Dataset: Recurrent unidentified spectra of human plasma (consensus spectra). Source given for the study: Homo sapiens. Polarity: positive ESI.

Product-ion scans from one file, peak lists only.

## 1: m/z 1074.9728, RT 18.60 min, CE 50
Vs, > 60 %: 70.066	187.145. S, 25–60 %: 120.081. M, 5–25 %: 86.097	101.071	185.092	212.103	213.087	215.139	385.135.

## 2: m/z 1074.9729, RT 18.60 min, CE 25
Vs, > 60 %: 215.139	344.182. S, 25–60 %: 187.144	471.184	751.289. M, 5–25 %: 220.093	345.185	385.136	457.266	752.292.

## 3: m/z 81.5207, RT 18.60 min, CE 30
Vs, > 60 %: 56.965. W, ≤ 5 %: 54.034	79.018.

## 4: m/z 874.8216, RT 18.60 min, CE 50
Vs, > 60 %: 120.081. S, 25–60 %: 70.066	84.045	84.081	86.097	129.103	221.129	232.141. M, 5–25 %: 102.055	176.107.

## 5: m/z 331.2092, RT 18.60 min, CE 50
Vs, > 60 %: 84.959	331.209. S, 25–60 %: 56.964	102.969	192.910	210.921	218.904. M, 5–25 %: 120.980	166.866	226.893.

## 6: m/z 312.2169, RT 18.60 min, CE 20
Vs, > 60 %: 248.900	312.217. S, 25–60 %: 85.028	266.911. M, 5–25 %: 60.080	109.101	151.111	230.890	253.143	288.928.

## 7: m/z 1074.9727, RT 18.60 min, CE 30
Vs, > 60 %: 187.144	215.139	344.182. S, 25–60 %: 120.081	385.135	471.183	751.289. M, 5–25 %: 70.066	203.067	359.138.

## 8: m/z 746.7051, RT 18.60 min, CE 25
Vs, > 60 %: 86.096	272.171. S, 25–60 %: 70.065	72.080	181.097	229.093	371.240	527.330. M, 5–25 %: 199.107	427.218.

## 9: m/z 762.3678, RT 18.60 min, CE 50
Vs, > 60 %: 86.096	189.086. S, 25–60 %: 60.044	84.044	84.080	102.054	120.080	126.054	129.102	217.081.

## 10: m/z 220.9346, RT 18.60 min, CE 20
Vs, > 60 %: 90.977. S, 25–60 %: 134.012	198.001. M, 5–25 %: 97.991	114.971	116.002	137.987	174.985	175.028	176.972.

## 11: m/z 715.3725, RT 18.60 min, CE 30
Vs, > 60 %: 715.372. W, ≤ 5 %: 70.065	72.081	80.948	86.096	110.071	129.102	178.228	184.073	657.366.

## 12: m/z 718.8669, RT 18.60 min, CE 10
Vs, > 60 %: 718.866. W, ≤ 5 %: 147.109	291.164	491.282.

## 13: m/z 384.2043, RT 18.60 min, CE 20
Vs, > 60 %: 384.204. W, ≤ 5 %: 383.331	384.333.

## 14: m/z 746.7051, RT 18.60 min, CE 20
Vs, > 60 %: 272.171	371.240. S, 25–60 %: 86.096. M, 5–25 %: 70.065	72.080	181.097	229.093	273.175	427.218	527.330.

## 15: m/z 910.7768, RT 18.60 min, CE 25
Vs, > 60 %: 86.096	104.053. S, 25–60 %: 56.049	237.090	243.134. M, 5–25 %: 102.055	106.050	183.113	298.176	312.155.

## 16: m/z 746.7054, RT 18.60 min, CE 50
Vs, > 60 %: 70.065. S, 25–60 %: 72.080	86.096. M, 5–25 %: 84.044	171.112	175.119	181.097	212.066	255.145	272.171.

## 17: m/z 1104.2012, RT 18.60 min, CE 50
Vs, > 60 %: 70.062. S, 25–60 %: 104.050	110.068. M, 5–25 %: 56.046	86.093	112.084	115.084	120.078	155.079	246.088.

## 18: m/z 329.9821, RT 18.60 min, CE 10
Vs, > 60 %: 329.982. W, ≤ 5 %: 265.903	265.997.

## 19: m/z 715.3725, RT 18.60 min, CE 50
Vs, > 60 %: 657.366. M, 5–25 %: 70.065	658.370	715.371. W, ≤ 5 %: 110.071.

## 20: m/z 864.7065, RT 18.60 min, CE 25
Vs, > 60 %: 864.706. S, 25–60 %: 110.067	266.121. M, 5–25 %: 155.089	249.095	416.259	856.198	860.702	860.952. W, ≤ 5 %: 129.098.

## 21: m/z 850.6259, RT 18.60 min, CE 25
Vs, > 60 %: 70.065. S, 25–60 %: 110.071	263.139. M, 5–25 %: 86.096	104.053	480.096	497.123	663.047	769.596	773.593.

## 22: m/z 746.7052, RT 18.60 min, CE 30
Vs, > 60 %: 70.065	72.081	86.096	272.172. S, 25–60 %: 175.119	181.097	199.107	229.093	371.240	527.330.

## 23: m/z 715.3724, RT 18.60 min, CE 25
Vs, > 60 %: 715.372. W, ≤ 5 %: 70.065	80.948	86.097	110.071	129.102.

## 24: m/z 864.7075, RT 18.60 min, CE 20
Vs, > 60 %: 864.707. W, ≤ 5 %: 80.944	110.067	266.122	860.953.

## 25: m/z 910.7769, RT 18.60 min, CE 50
Vs, > 60 %: 70.065	86.096. S, 25–60 %: 56.049	72.080	183.149. M, 5–25 %: 84.044	102.055	104.053	167.081	183.112.

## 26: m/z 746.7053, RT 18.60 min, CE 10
Vs, > 60 %: 272.172	371.240. M, 5–25 %: 273.175	372.243	527.330	746.705. W, ≤ 5 %: 86.096	328.198	470.308.

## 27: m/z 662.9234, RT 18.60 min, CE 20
Vs, > 60 %: 662.923. S, 25–60 %: 552.236	552.570. M, 5–25 %: 86.094	104.051	263.137	552.905	659.519	659.721	660.120.

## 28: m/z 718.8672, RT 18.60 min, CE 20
Vs, > 60 %: 143.115	171.110	291.164. S, 25–60 %: 300.153	404.249	429.196	491.281	558.240	638.350	718.866.

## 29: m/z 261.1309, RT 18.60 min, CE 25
Vs, > 60 %: 261.131. W, ≤ 5 %: 237.908	255.919.

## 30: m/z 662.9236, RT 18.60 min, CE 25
Vs, > 60 %: 70.063	86.094	104.051	263.137	552.236	552.570. S, 25–60 %: 552.905	662.923. M, 5–25 %: 500.879	659.719.
